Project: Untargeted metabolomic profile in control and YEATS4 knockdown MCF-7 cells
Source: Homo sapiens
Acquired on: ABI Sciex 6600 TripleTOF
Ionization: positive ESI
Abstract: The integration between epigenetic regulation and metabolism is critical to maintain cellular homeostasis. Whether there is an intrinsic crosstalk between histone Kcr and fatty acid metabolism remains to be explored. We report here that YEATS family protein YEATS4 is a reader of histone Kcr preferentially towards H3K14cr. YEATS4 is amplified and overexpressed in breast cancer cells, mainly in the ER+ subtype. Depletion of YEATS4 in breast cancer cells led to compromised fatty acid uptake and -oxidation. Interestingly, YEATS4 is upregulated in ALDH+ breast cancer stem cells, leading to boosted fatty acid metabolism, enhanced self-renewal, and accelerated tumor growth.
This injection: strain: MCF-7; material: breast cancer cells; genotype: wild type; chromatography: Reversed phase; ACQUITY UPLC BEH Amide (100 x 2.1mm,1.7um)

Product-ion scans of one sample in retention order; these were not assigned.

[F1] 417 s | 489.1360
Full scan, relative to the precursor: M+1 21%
184.0817, 28
212.0511, 3
226.0921, 5
246.0394, 1
264.0501, 100
280.1038, 3
360.0770, 40
378.0842, 12
489.1333, 5

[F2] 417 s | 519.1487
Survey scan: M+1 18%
44.0525, 2
76.0244, 2
114.0709, 2
144.0163, 2
162.0242, 10
179.0540, 60
184.0779, 19
194.0384, 2
195.0047, 2
212.0511, 39
226.0879, 5
233.0678, 13
245.0638, 2
264.0524, 48
280.1061, 2
290.0840, 2
291.0710, 2
308.1041, 100
347.0445, 13
360.0717, 20
378.0897, 8
489.1457, 6

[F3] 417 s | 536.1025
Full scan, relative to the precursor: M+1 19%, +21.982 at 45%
90.0556, 2
114.0679, 4
122.9973, 1
147.0681, 1
179.0522, 1
194.0384, 2
195.0224, 1
212.0511, 100
281.0572, 3
308.1041, 3
325.0537, 1
415.0587, 1
503.1223, 1

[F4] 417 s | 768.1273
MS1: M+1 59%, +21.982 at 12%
136.0690, 18
147.0681, 4
159.0612, 7
194.0423, 4
212.0470, 53
232.1012, 4
238.7773, 4
244.0221, 4
247.9632, 4
261.1419, 31
287.2568, 4
298.6969, 4
341.1139, 7
410.0235, 7
428.0575, 11
528.0431, 7
532.0357, 32
548.0810, 7
628.0593, 39
645.0788, 11
646.0643, 100
768.1185, 41

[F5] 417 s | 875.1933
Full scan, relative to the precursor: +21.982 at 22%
136.0609, 2
232.0969, 2
261.1328, 2
428.0575, 2
524.0815, 6
532.0228, 2
533.0541, 2
542.0831, 21
628.0663, 2
646.0822, 2
664.1427, 100
768.1848, 2
846.6925, 2

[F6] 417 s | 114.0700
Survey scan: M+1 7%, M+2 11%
41.0407, 5
42.0379, 5
43.0324, 18
44.0506, 100
44.9845, 5
46.9607, 5
49.0315, 5
50.9452, 5
52.9844, 5
54.0392, 5
55.9684, 5
57.9357, 5
58.9693, 5
64.0629, 5
67.0313, 5
68.0523, 24
69.0728, 6
69.9011, 5
72.0869, 6
79.0587, 6
86.0743, 6
114.0724, 12

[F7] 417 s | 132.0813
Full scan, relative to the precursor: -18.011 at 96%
41.0398, 8
43.0296, 18
44.0497, 100
56.0494, 2
58.0524, 2
62.9285, 8
68.0511, 21
69.0728, 3
72.0559, 2
86.0612, 4
87.0799, 4
90.0570, 10

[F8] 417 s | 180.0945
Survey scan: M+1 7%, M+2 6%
43.0306, 18
45.0354, 18
56.9653, 27
58.0599, 18
60.0589, 18
68.0488, 18
69.0506, 18
70.0668, 18
83.0631, 36
93.0475, 27
94.0425, 27
97.0411, 36
107.0279, 91
108.0597, 27
110.0704, 49
135.0709, 100
138.0714, 45
151.0677, 54
152.0591, 36
163.0724, 36
165.0706, 60
180.0917, 36

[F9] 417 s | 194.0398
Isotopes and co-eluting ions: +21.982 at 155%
43.0204, 12
44.0506, 61
64.9241, 12
69.0343, 12
84.0471, 12
86.0756, 24
88.0465, 12
94.0370, 12
95.0140, 12
100.0208, 12
102.0181, 12
105.0049, 24
106.0429, 12
107.0511, 12
109.0642, 12
110.0749, 12
113.1377, 12
114.0694, 100
123.0005, 24
135.0497, 12
138.0599, 12
148.0257, 12

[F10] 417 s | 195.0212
44.0515, 40
45.0373, 17
45.9454, 17
46.0626, 20
56.9091, 17
62.0287, 20
63.9651, 20
66.9576, 20
70.0645, 20
93.0732, 40
105.0712, 20
105.9908, 40
106.1472, 20
110.0380, 20
114.0439, 20
115.0501, 20
123.9844, 100
152.1578, 20
165.1139, 20
166.0217, 20
176.0242, 20
177.1448, 20

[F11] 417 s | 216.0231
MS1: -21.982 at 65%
44.0506, 54
59.0719, 18
61.0662, 18
70.0715, 18
98.0516, 18
101.0424, 18
108.9028, 36
114.0664, 18
118.0756, 18
136.0510, 100
142.0448, 18
143.9572, 15
145.0571, 15
146.0031, 15
146.1288, 15
146.9880, 15
149.1478, 15
149.9057, 15
150.9520, 15
152.0677, 18
156.1062, 36
208.1461, 18

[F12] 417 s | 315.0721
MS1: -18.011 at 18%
69.0390, 6
70.0668, 39
75.0582, 6
84.0446, 18
86.0274, 6
88.0412, 41
96.0497, 9
97.0301, 100
102.0592, 14
110.0734, 6
114.0559, 16
127.0514, 6
130.0534, 60
136.0461, 6
148.0685, 25
153.0711, 11
154.0533, 6
158.0543, 6
171.0811, 6
182.0509, 9
185.0555, 6
197.1083, 9

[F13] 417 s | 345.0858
44.0497, 4
70.0680, 4
72.0834, 4
83.0349, 4
84.0471, 10
88.0399, 4
97.0301, 6
112.0402, 28
129.1063, 6
136.0641, 100
148.0668, 10
173.1017, 6
174.0812, 8
176.0634, 10
190.0808, 10
192.0584, 6
202.0818, 10
212.0531, 6
219.1079, 16
229.0985, 10
230.0738, 37
247.1008, 53

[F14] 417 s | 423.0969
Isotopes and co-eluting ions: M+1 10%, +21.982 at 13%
44.0497, 2
90.0570, 11
97.0301, 6
98.0363, 5
114.0679, 15
123.9875, 1
132.0790, 3
136.0658, 2
194.0364, 5
195.0224, 4
212.0491, 100
232.9563, 1
247.1053, 2
345.1098, 1

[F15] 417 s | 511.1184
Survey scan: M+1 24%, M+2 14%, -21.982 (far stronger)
86.1017, 14
104.1111, 37
114.0694, 7
134.0373, 21
146.9846, 10
177.0344, 7
186.0241, 7
206.0650, 43
212.0470, 45
214.0079, 7
226.0921, 17
226.9551, 73
228.0871, 7
286.0362, 17
322.9793, 14
328.0428, 49
340.9997, 14
364.0749, 14
382.0652, 17
400.0732, 19
452.0411, 55
511.1166, 100

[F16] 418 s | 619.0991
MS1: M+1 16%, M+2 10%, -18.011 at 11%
132.0871, 5
136.0674, 35
212.0511, 7
226.9551, 4
272.0201, 7
286.0267, 4
291.1333, 4
314.1003, 4
328.0861, 4
330.0721, 4
348.0847, 100
368.0598, 4
369.1418, 4
408.0424, 5
426.0478, 5
452.0441, 5
484.0368, 4
488.0243, 14
506.9249, 4
511.1103, 5
524.0687, 4
556.0422, 7

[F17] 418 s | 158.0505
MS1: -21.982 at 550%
41.0407, 43
56.0556, 50
68.0314, 50
68.9560, 43
69.0728, 43
70.0656, 100
71.0810, 50
72.0869, 100
75.9472, 43
82.0555, 100
83.0579, 100
84.0638, 100
85.0330, 50
93.0501, 50
108.8998, 43
110.0777, 100
111.0738, 50
112.0862, 50
112.9419, 43
113.0719, 43
113.8623, 43
114.8964, 43

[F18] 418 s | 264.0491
41.0389, 25
43.0167, 25
56.0514, 100
69.0342, 25
72.9894, 25
79.9358, 25
85.0188, 25
86.1003, 50
88.0253, 75
90.0369, 25
97.0300, 50
98.0599, 25
100.0727, 25
102.9684, 25
112.0520, 50
113.0539, 25
114.0378, 25
134.0291, 50
160.0499, 75
162.9592, 50
184.0797, 75
242.9233, 50

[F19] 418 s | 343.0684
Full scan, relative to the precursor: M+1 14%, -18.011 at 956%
44.0506, 3
70.0303, 10
72.0821, 51
72.9234, 3
80.0502, 3
84.0458, 34
88.0411, 90
90.0569, 13
97.0314, 98
98.0362, 100
102.0563, 32
113.0390, 6
114.0408, 6
123.0596, 3
125.0727, 3
130.0517, 74
132.0806, 60
136.0427, 3
148.0667, 25
158.0559, 6
175.1210, 5
185.0649, 5

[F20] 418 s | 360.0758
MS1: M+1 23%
42.0033, 9
70.0692, 18
71.0644, 9
72.0845, 18
84.9941, 9
86.0990, 9
87.1008, 9
88.0240, 9
97.0300, 58
98.0362, 18
102.1117, 9
104.1082, 9
109.0421, 9
113.0360, 9
132.0838, 18
175.1266, 18
178.0267, 18
184.0778, 100
185.0630, 18
222.2099, 18
231.1065, 18
264.0545, 18

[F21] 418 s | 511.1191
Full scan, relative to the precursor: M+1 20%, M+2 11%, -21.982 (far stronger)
86.0990, 62
97.0300, 9
104.1053, 19
130.0501, 9
134.0324, 19
146.9879, 9
177.0418, 9
186.0335, 9
198.9870, 9
206.0588, 50
226.0856, 23
226.9592, 72
268.0224, 14
286.0313, 23
322.9842, 14
328.0502, 63
340.9917, 48
364.0827, 9
382.0677, 9
400.0758, 29
452.0378, 100
511.1226, 85

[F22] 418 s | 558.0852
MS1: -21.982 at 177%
112.0520, 2
122.1042, 2
129.1031, 4
136.0542, 12
162.9915, 2
170.0659, 2
189.9586, 2
201.1279, 4
206.0688, 4
211.2577, 2
213.1329, 2
214.1291, 2
216.0232, 100
218.9434, 4
220.0261, 2
226.9634, 2
234.0320, 34
347.0364, 12
444.0565, 4
452.0468, 6
511.1035, 6
540.2650, 4

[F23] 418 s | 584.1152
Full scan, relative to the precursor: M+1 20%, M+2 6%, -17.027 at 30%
97.0314, 100
176.9969, 2
209.0634, 2
227.0714, 5
274.9809, 11
289.0339, 1
292.9945, 9
307.0416, 11
405.0243, 58

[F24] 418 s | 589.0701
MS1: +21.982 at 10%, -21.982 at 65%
72.0821, 1
86.1003, 1
97.0300, 6
200.9446, 4
216.9951, 1
227.0756, 1
249.0574, 4
274.9785, 3
289.0387, 1
292.9897, 1
296.9602, 5
307.0515, 2
314.9849, 2
327.0964, 2
329.0335, 7
347.0364, 3
362.9895, 1
384.0041, 2
405.0215, 9
425.6966, 1
427.0111, 100
584.1833, 2

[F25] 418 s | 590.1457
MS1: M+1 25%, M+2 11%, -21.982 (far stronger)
69.9092, 2
200.9386, 5
233.0677, 5
296.9626, 5
314.9749, 5
317.0360, 7
329.0284, 5
330.0310, 7
347.0390, 5
348.0477, 5
362.0529, 7
370.8717, 5
427.0169, 45
428.0194, 45
443.0798, 16
461.0854, 21
515.1051, 7
528.1461, 5
555.1077, 5
572.1298, 60
588.3245, 5
590.1394, 100

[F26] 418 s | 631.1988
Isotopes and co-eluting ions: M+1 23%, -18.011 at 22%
170.0476, 2
198.0425, 1
327.0913, 100
427.9904, 1
572.1332, 1
590.1496, 2

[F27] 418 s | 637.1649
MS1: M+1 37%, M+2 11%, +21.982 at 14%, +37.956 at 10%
58.0620, 1
120.1323, 1
120.8527, 1
120.9670, 3
134.0405, 2
138.0350, 1
156.0306, 1
157.1579, 1
184.0740, 1
190.9847, 1
212.0407, 1
219.1161, 1
235.0113, 1
241.9102, 1
266.0795, 2
288.2603, 1
307.2978, 1
327.0837, 30
346.0553, 100
425.1342, 2
565.1024, 2
631.2892, 2

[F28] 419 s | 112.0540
40.0180, 31
41.9132, 13
42.0352, 31
43.0314, 13
43.9723, 13
44.9779, 13
52.0221, 15
53.0273, 13
53.9576, 13
57.8993, 13
58.0855, 13
61.9269, 13
67.0358, 31
68.0175, 15
69.0471, 31
71.8830, 13
72.0785, 13
73.0098, 13
83.0541, 15
94.0451, 31
95.0276, 100
112.0550, 31

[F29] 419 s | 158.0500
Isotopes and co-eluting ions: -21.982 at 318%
41.0416, 29
42.0361, 29
43.0204, 29
44.0497, 33
47.0484, 29
48.9695, 29
56.0493, 67
56.9663, 33
69.0436, 33
70.0668, 100
72.0821, 67
83.0643, 33
84.0832, 67
93.0474, 33
94.0465, 33
95.0660, 33
98.9778, 67
100.0081, 67
110.0777, 67
111.0782, 33
112.0832, 67
130.0469, 33

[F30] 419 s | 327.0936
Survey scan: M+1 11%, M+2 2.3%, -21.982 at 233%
66.0351, 1
83.0106, 1
94.0301, 5
97.0300, 18
98.0335, 4
98.9875, 13
112.0535, 4
113.0569, 1
124.0469, 3
136.0657, 4
136.9425, 1
138.0185, 2
140.1067, 1
152.0364, 15
170.0476, 16
180.0313, 12
198.0445, 100
212.0591, 2
268.0592, 2
285.0789, 3
309.0815, 4
327.0913, 24

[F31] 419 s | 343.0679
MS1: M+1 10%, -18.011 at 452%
70.0692, 5
71.0715, 3
72.0821, 97
90.0569, 3
97.0314, 100
98.0321, 67
98.9862, 5
113.0390, 6
114.0423, 5
123.0581, 3
132.0822, 12
168.0741, 3
170.0476, 3
175.1266, 5
180.0388, 3
186.0182, 3
195.8553, 3
198.0445, 8
212.0571, 3
229.1366, 5
240.2409, 5
327.0913, 6

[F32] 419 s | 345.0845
40.9615, 11
57.0342, 3
72.0821, 5
84.0458, 7
97.0300, 3
98.0349, 3
98.9834, 4
112.0416, 38
123.0565, 3
127.0941, 3
136.0640, 100
148.0667, 14
164.0627, 3
173.0978, 7
176.0577, 15
190.0807, 16
202.0717, 7
218.0771, 9
219.1098, 13
229.0898, 7
230.0758, 33
247.1029, 47

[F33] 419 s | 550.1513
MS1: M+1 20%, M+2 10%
92.0173, 2
130.0549, 4
136.0444, 7
140.0202, 2
149.0413, 2
170.0403, 2
177.0381, 100
193.0685, 3
199.9855, 2
211.0779, 9
231.0488, 37
235.0307, 8
243.0503, 24
245.0702, 14
271.0310, 12
288.0718, 6
306.0869, 10
318.0678, 5
346.0684, 7
421.1015, 45
475.1144, 20
532.1359, 2

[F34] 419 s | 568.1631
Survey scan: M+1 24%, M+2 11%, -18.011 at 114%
130.0517, 5
136.0427, 4
149.0430, 2
177.0381, 100
193.0665, 2
211.0779, 6
231.0510, 25
235.0350, 4
243.0503, 17
245.0680, 8
257.0901, 2
271.0310, 8
275.0228, 1
288.0790, 4
306.0844, 15
318.0753, 4
346.0658, 5
421.1015, 79
475.1175, 20
487.1023, 2
532.1326, 2
550.1488, 43

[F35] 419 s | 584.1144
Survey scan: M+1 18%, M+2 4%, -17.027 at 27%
97.0314, 100
113.0375, 1
177.0399, 2
209.0634, 1
227.0756, 3
274.9832, 13
292.9921, 8
307.0416, 8
405.0271, 53
421.1073, 4
550.1521, 2

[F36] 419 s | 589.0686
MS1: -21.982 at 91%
97.0314, 10
200.9386, 5
227.0799, 1
249.0486, 2
274.9809, 2
292.9897, 1
296.9626, 4
307.0416, 1
314.9774, 3
329.0233, 5
347.0417, 4
383.9986, 1
405.0215, 11
427.0082, 100

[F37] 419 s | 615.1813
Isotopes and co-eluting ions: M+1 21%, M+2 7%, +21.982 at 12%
112.0535, 100
324.0711, 31
427.0024, 5

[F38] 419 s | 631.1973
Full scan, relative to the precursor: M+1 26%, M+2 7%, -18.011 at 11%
112.0535, 6
170.0476, 1
198.0485, 1
324.0686, 3
327.0938, 100
427.0053, 1
428.0194, 1

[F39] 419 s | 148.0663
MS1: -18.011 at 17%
41.0407, 6
42.0352, 1
47.0012, 1
49.9887, 1
56.0515, 23
57.0555, 3
58.0641, 1
64.9263, 4
70.9898, 1
74.0124, 6
84.0459, 100
85.0512, 41
88.0267, 3
92.0699, 1
94.0438, 1
102.0621, 3
106.9116, 3
108.0568, 1
114.9040, 1
131.0538, 1
143.1457, 1
145.1045, 1

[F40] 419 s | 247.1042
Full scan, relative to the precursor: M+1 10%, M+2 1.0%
56.0504, 2
83.0388, 2
84.0471, 4
112.0402, 2
119.0381, 6
136.0641, 100
148.0634, 7
176.0634, 1
190.0828, 1
202.0779, 2
230.0802, 2

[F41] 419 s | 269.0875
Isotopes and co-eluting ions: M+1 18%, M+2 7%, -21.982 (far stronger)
56.0515, 5
57.0714, 5
70.0704, 3
81.0720, 3
83.0362, 3
86.0352, 3
94.0370, 3
106.0502, 5
107.0555, 3
114.0589, 3
119.0412, 5
123.0550, 3
124.0517, 3
130.0438, 3
136.0658, 100
137.0791, 5
148.0685, 5
180.1955, 5
190.0770, 8
229.0900, 5
232.9456, 5
247.1053, 5

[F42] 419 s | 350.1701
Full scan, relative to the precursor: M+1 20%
46.0665, 58
70.0304, 5
84.0459, 42
88.0425, 18
97.0314, 7
99.0324, 3
102.0536, 18
130.0518, 71
136.0641, 100
137.0659, 17
138.0715, 14
147.0851, 3
148.0616, 91
158.0507, 11
185.0593, 3
195.0852, 4
199.0784, 3
200.0611, 3
223.0741, 3
241.0891, 4
242.1290, 3
245.0924, 3

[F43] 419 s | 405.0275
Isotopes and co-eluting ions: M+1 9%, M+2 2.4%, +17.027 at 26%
41.0389, 1
69.0355, 2
97.0301, 100
113.0376, 4
130.0518, 2
136.0690, 1
177.0064, 1
178.9525, 2
209.0636, 1
227.0779, 2

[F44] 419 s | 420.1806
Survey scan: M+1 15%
60.0818, 4
70.0680, 9
86.1017, 4
97.0314, 35
104.1097, 100
116.0745, 26
117.0759, 2
125.0020, 4
129.1063, 2
130.0550, 2
136.0658, 4
144.9961, 2
148.0634, 4
149.0311, 2
169.0687, 2
172.0475, 2
178.9506, 2
184.0760, 13
256.0997, 4
258.1234, 96
382.4664, 4
420.1766, 10

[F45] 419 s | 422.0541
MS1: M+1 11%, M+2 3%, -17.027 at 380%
97.0314, 100
113.0376, 3
176.9989, 1
209.0636, 1
227.0737, 3

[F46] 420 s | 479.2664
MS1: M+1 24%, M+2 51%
97.0328, 52
112.0893, 2
113.0391, 2
126.0602, 2
132.0790, 2
138.0632, 2
144.0787, 2
158.0967, 2
175.1248, 3
176.9989, 2
186.0835, 3
204.0947, 3
217.1237, 2
227.0779, 2
232.1440, 2
258.1663, 2
259.1495, 8
274.9880, 2
276.1755, 57
359.2188, 6
461.2698, 2
479.2685, 100

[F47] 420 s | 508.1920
70.0692, 7
156.0711, 31
168.0669, 7
173.0980, 100
179.0522, 19
183.1562, 11
184.0760, 7
211.1496, 7
212.1575, 7
233.0657, 15
235.0868, 7
258.1685, 7
276.1779, 28
290.0983, 11
304.1232, 7
308.1066, 19
344.1184, 11
361.1312, 40
379.1343, 7
385.0323, 7
479.2562, 34
490.1751, 15

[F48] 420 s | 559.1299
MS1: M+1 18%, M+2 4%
136.0674, 41
180.0936, 11
212.0470, 1
348.0847, 100

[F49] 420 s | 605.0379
136.0674, 14
138.0599, 14
144.0736, 10
147.0800, 10
168.0742, 10
180.0917, 42
186.0854, 29
204.0886, 72
216.9084, 7
258.1279, 7
312.9431, 7
326.9899, 7
328.9292, 7
348.0847, 27
363.0085, 10
377.0138, 10
378.9647, 14
399.9580, 14
442.9854, 100
459.3793, 7
493.0107, 7
605.0428, 10

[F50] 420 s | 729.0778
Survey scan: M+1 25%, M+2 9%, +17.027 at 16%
97.0314, 100
164.2086, 5
177.0045, 5
180.1012, 11
184.0722, 5
195.0106, 5
204.0866, 11
209.0615, 5
213.0264, 11
227.0758, 16
238.1761, 5
274.9834, 26
292.9947, 21
298.1070, 5
307.0418, 16
312.9382, 11
325.0562, 26
405.0246, 82
425.0215, 11
443.0002, 11
711.4155, 11
729.0817, 11

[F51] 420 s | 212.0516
42.0361, 1
43.0296, 14
44.0515, 93
44.9591, 3
69.0436, 1
79.9899, 1
80.9809, 3
84.0459, 3
86.0730, 4
87.0576, 24
90.0583, 65
98.0015, 3
104.9877, 8
105.9764, 3
114.0709, 50
115.0547, 6
123.0005, 50
123.9844, 100
132.0855, 4
176.8344, 3
178.1075, 3
195.0243, 3

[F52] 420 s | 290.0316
43.0223, 20
44.0497, 100
57.0481, 20
58.0695, 60
70.0692, 40
71.0490, 20
72.0810, 40
75.0278, 40
75.9362, 20
78.9875, 20
79.9195, 20
90.0570, 100
108.0305, 20
110.0749, 40
114.0709, 80
123.0005, 60
123.9828, 60
182.9698, 60
183.9464, 80
187.0510, 40
215.0536, 40
254.0191, 40

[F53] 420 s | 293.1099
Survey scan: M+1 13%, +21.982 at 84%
42.0352, 1
56.0515, 4
60.0426, 6
70.0704, 1
74.0619, 10
85.0253, 1
86.0626, 16
88.0425, 14
88.9839, 1
101.0749, 1
102.0564, 6
104.0752, 3
114.0559, 22
116.0775, 1
122.9085, 1
128.8717, 1
132.0694, 100
136.9360, 1
139.0641, 1
149.0277, 1
160.0642, 49
229.0921, 3

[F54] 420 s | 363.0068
59.0611, 4
84.0471, 4
102.0592, 4
112.0432, 10
113.0271, 4
122.0733, 4
132.0677, 6
136.0674, 100
136.9377, 8
147.0817, 4
148.0685, 6
160.0749, 4
175.0765, 6
176.0615, 6
177.0737, 6
190.0828, 4
191.0780, 6
202.0798, 4
230.0759, 16
247.0986, 42
248.0849, 15
346.0739, 6

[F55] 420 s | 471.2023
91.0399, 29
102.0564, 29
116.0729, 43
130.0550, 100
136.0707, 29
146.0880, 29
147.0834, 58
156.0324, 29
172.0714, 29
181.1040, 29
189.1017, 29
208.0691, 43
209.0961, 29
225.1000, 58
227.1160, 43
247.1031, 29
256.0952, 29
273.1175, 58
291.1333, 29
302.0631, 29
324.0815, 29
387.1116, 72

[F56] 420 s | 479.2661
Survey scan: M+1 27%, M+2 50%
70.0668, 1
84.0471, 1
101.0735, 1
115.0939, 1
126.0617, 2
130.0550, 1
132.0758, 1
138.0582, 2
144.0804, 1
157.1157, 1
168.0706, 2
175.1285, 3
186.0797, 4
204.0947, 2
217.1278, 1
232.1419, 3
258.1685, 3
259.1449, 5
276.1779, 52
359.2135, 4
461.2698, 2
479.2654, 100

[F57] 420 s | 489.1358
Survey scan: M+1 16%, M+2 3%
86.1030, 1
104.1111, 2
112.0521, 1
184.0779, 34
226.0900, 10
246.0372, 2
264.0501, 100
276.1779, 3
280.1038, 4
360.0744, 42
378.0870, 15
479.2562, 3
489.1333, 6

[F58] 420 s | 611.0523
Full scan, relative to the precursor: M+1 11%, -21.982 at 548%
97.0301, 12
184.0760, 17
189.0437, 6
204.1007, 6
207.0607, 6
217.1133, 6
221.0928, 17
222.0949, 6
222.9229, 17
264.0547, 100
280.1085, 12
351.0038, 12
355.0836, 12
356.0906, 17
360.0850, 29
369.0284, 12
378.0815, 17
416.0529, 12
448.9984, 72
489.1271, 12
489.2856, 17
611.0589, 23

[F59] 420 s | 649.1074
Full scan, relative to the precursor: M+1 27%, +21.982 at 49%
97.0314, 43
136.0707, 6
145.8724, 6
195.0047, 6
204.0906, 6
213.0222, 23
226.0731, 12
227.0715, 12
233.8989, 6
234.2924, 6
238.0330, 6
283.9224, 12
305.7085, 6
324.0739, 12
325.0537, 100
341.0672, 6
345.0628, 6
348.0847, 53
356.1012, 6
448.9925, 12
561.4471, 12
589.0648, 12

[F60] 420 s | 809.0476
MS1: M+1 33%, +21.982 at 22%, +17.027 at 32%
79.0325, 20
90.9822, 20
97.0301, 60
115.1376, 20
128.1071, 20
161.2059, 40
184.0512, 20
195.0420, 20
200.0989, 20
203.8036, 20
274.9834, 40
325.0588, 20
325.6722, 20
344.2540, 20
348.0952, 20
371.3782, 20
381.9389, 20
395.2389, 40
405.0359, 100
484.9927, 40
575.9485, 40
809.0406, 40

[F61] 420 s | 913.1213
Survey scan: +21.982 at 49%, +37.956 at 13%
203.2362, 5
211.0148, 5
213.2233, 5
241.0586, 5
387.7201, 5
405.0359, 5
411.3849, 5
427.0056, 100
428.1099, 5
441.8385, 5
444.2908, 5
449.6508, 5
463.2369, 5
467.8307, 5
473.6944, 10
479.0992, 5
556.3008, 10
589.0648, 54
612.0424, 10
642.0234, 10
671.0892, 16
751.0762, 40

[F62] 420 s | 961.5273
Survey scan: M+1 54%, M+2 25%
73.9495, 1
79.9220, 1
157.0840, 1
162.9235, 1
206.0367, 1
245.8014, 1
307.6873, 1
319.8601, 1
330.0823, 1
339.1881, 1
366.1050, 1
386.9872, 1
419.0423, 1
427.0085, 4
482.5476, 1
520.3305, 1
587.2891, 1
589.0717, 2
605.9696, 1
613.2703, 1
651.1611, 1
961.5282, 100

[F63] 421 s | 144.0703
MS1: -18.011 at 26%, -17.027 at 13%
40.0358, 43
43.0195, 100
45.0402, 43
47.0252, 43
49.9043, 43
51.9400, 43
54.0381, 43
55.0564, 50
56.0515, 43
58.0663, 43
58.9780, 50
59.8978, 43
60.9904, 43
62.0176, 43
63.0411, 43
68.0383, 50
69.0354, 50
72.0762, 50
74.0607, 43
83.0528, 50
84.0085, 50
136.1674, 50
